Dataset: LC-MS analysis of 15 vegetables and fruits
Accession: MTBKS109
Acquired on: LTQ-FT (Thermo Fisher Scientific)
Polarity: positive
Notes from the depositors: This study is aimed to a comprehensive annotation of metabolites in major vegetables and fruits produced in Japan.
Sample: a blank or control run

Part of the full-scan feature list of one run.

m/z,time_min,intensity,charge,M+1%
526.090,43.36,3.8e3,-,-
613.771,43.41,3.8e3,-,-
690.484,43.41,3.6e3,-,-
249.206,43.49,5.5e3,1,18
392.287,43.53,3.8e3,-,-
613.753,43.57,3.4e3,-,-
581.452,43.57,3.4e3,-,-
649.857,43.57,3.2e3,-,-
613.733,43.61,4.0e3,-,-
581.431,43.61,3.7e3,-,-
552.362,43.61,3.4e3,-,-
249.206,43.69,5.2e3,-,-
333.300,43.73,3.5e3,-,-
613.767,43.81,4.3e3,-,-
690.486,43.81,3.6e3,-,-
649.869,43.81,3.4e3,-,-
581.468,43.85,3.8e3,-,-
613.760,43.93,3.7e3,-,-
526.082,43.93,3.5e3,-,-
552.386,43.93,3.4e3,-,-
649.863,43.93,3.1e3,-,-
690.476,43.97,3.3e3,-,-
287.222,44.05,3.4e3,-,-
392.287,44.05,3.1e3,-,-
198.185,44.13,3.4e3,-,-
526.111,44.21,4.0e3,-,-
1380.959,44.25,3.5e3,-,-
392.287,44.25,3.3e3,-,-
613.781,44.29,6.5e3,-,-
581.474,44.29,5.7e3,-,-
480.355,44.29,4.5e3,-,-
552.403,44.29,4.4e3,-,-
409.192,44.29,3.2e3,-,-
696.437,44.37,4.8e3,1,37
581.451,44.37,3.8e3,-,-
526.077,44.37,3.8e3,-,-
649.874,44.41,3.8e3,-,-
333.300,44.45,3.3e3,-,-
249.206,44.49,6.1e3,-,-
581.483,44.49,4.6e3,-,-
613.787,44.49,4.3e3,-,-
552.411,44.49,3.8e3,-,-
649.892,44.49,3.3e3,-,-
613.758,44.61,5.1e3,-,-
581.459,44.61,4.8e3,-,-
526.086,44.61,4.2e3,-,-
690.477,44.61,4.2e3,-,-
552.389,44.61,3.8e3,-,-
649.864,44.61,3.8e3,-,-
1380.905,44.61,3.1e3,-,-
581.495,44.85,3.3e3,-,-
249.206,44.90,6.0e3,-,-
581.489,44.90,3.4e3,-,-
526.112,44.90,3.3e3,-,-
613.782,44.98,3.8e3,-,-
581.478,44.98,3.6e3,-,-
526.100,44.98,3.3e3,-,-
287.222,44.98,3.1e3,-,-
249.206,45.27,5.6e3,-,-
581.461,45.27,4.6e3,-,-
526.086,45.27,4.1e3,-,-
552.393,45.31,3.7e3,-,-
333.300,45.31,3.6e3,-,-
613.771,45.43,5.1e3,-,-
581.469,45.43,4.8e3,-,-
526.093,45.43,4.6e3,-,-
552.397,45.43,4.4e3,-,-
649.874,45.43,4.1e3,-,-
690.489,45.43,3.7e3,-,-
480.346,45.43,3.4e3,-,-
581.483,45.51,3.9e3,-,-
613.788,45.51,3.7e3,-,-
649.891,45.51,3.6e3,-,-
613.762,45.75,4.2e3,-,-
526.084,45.75,3.8e3,-,-
690.480,45.75,3.7e3,-,-
552.388,45.75,3.3e3,-,-
392.287,45.87,4.3e3,-,-
333.300,45.91,4.5e3,-,-
613.773,45.99,5.1e3,-,-
649.879,45.99,4.0e3,-,-
690.493,45.99,3.7e3,-,-
480.348,45.99,3.3e3,-,-
581.449,46.03,5.4e3,-,-
526.075,46.03,5.2e3,-,-
552.379,46.03,5.0e3,-,-
480.331,46.03,3.9e3,-,-
249.206,46.11,6.8e3,1,15
581.460,46.11,4.7e3,-,-
649.858,46.15,3.9e3,-,-
436.342,46.15,3.6e3,-,-
690.452,46.26,3.5e3,-,-
552.367,46.26,3.4e3,-,-
613.760,46.34,4.6e3,-,-
690.478,46.34,4.1e3,-,-
526.086,46.34,4.0e3,-,-
552.388,46.34,3.8e3,-,-
480.338,46.34,3.3e3,-,-
581.459,46.38,4.6e3,-,-
613.739,46.42,7.8e3,-,-
581.438,46.42,7.8e3,-,-
552.367,46.42,6.9e3,-,-
649.841,46.42,6.0e3,-,-
690.452,46.42,5.7e3,-,-
480.321,46.42,5.1e3,-,-
1127.629,46.42,4.9e3,-,-
502.153,46.42,4.3e3,-,-
736.481,46.42,4.3e3,-,-
441.896,46.42,4.2e3,-,-
562.071,46.42,4.0e3,-,-
333.300,46.42,3.3e3,1,32
963.529,46.42,3.2e3,-,-
613.752,46.50,4.2e3,-,-
526.072,46.50,3.6e3,-,-
392.287,46.54,3.5e3,-,-
333.300,46.54,3.3e3,-,-
249.206,46.58,6.0e3,-,-
526.101,46.66,4.2e3,-,-
581.481,46.66,4.2e3,-,-
480.356,46.66,3.1e3,-,-
526.092,46.74,4.1e3,-,-
436.342,46.74,3.3e3,-,-
649.863,46.78,3.7e3,-,-
581.468,46.86,4.4e3,-,-
552.396,46.86,3.6e3,-,-
325.210,46.94,3.1e3,-,-
613.731,46.98,4.4e3,-,-
581.430,46.98,4.2e3,-,-
526.057,47.06,3.5e3,-,-
526.076,47.10,4.5e3,-,-
552.376,47.10,4.3e3,-,-
480.329,47.10,3.1e3,-,-
581.443,47.14,4.6e3,-,-
690.459,47.14,4.1e3,-,-
649.845,47.14,4.0e3,-,-
392.287,47.14,3.8e3,-,-
333.300,47.14,3.6e3,-,-
436.342,47.14,3.2e3,-,-
198.185,47.14,3.1e3,-,-
613.740,47.18,5.0e3,-,-
526.065,47.18,4.3e3,-,-
552.367,47.18,3.9e3,-,-
480.323,47.18,3.2e3,-,-
613.749,47.22,4.5e3,-,-
690.444,47.26,3.5e3,-,-
649.834,47.26,3.4e3,-,-
287.221,47.26,3.4e3,-,-
581.451,47.30,4.3e3,-,-
613.760,47.30,4.1e3,-,-
649.856,47.30,3.6e3,-,-
249.206,47.34,6.4e3,1,22
333.300,47.34,4.1e3,-,-
581.436,47.34,3.5e3,-,-
436.342,47.38,3.1e3,-,-
690.463,47.42,3.8e3,-,-
526.069,47.42,3.6e3,-,-
649.849,47.42,3.5e3,-,-
649.884,47.50,3.7e3,-,-
198.185,47.50,3.2e3,-,-
480.341,47.58,3.7e3,-,-
552.394,47.66,3.7e3,-,-
436.342,47.66,3.1e3,-,-
613.764,47.70,4.8e3,-,-
333.300,47.70,3.9e3,-,-
552.387,47.78,4.1e3,-,-
690.484,47.78,3.8e3,-,-
613.760,47.82,4.6e3,-,-
581.458,47.82,4.5e3,-,-
526.083,47.82,4.4e3,-,-
649.865,47.82,4.0e3,-,-
690.477,47.82,4.0e3,-,-
526.094,47.94,3.7e3,-,-
392.287,47.94,3.1e3,-,-
480.347,47.98,3.2e3,-,-
581.469,48.02,5.1e3,-,-
613.772,48.02,5.1e3,-,-
526.090,48.02,4.5e3,-,-
690.491,48.02,4.1e3,-,-
649.875,48.02,4.0e3,-,-
333.299,48.10,3.4e3,-,-
249.206,48.22,6.4e3,-,-
526.063,48.22,3.6e3,-,-
581.440,48.22,3.4e3,-,-
333.300,48.26,3.3e3,1,23
552.412,48.30,4.4e3,-,-
613.784,48.34,5.0e3,-,-
581.484,48.34,5.0e3,-,-
526.105,48.34,4.6e3,-,-
649.892,48.34,4.3e3,-,-
690.504,48.34,4.1e3,-,-
392.287,48.42,3.6e3,-,-
613.776,48.46,4.1e3,-,-
480.352,48.46,3.3e3,-,-
581.476,48.50,4.5e3,-,-
526.097,48.50,4.2e3,-,-
649.883,48.50,3.8e3,-,-
552.405,48.54,4.3e3,-,-
480.359,48.58,3.1e3,-,-
526.090,48.66,4.3e3,-,-
552.390,48.70,4.4e3,-,-
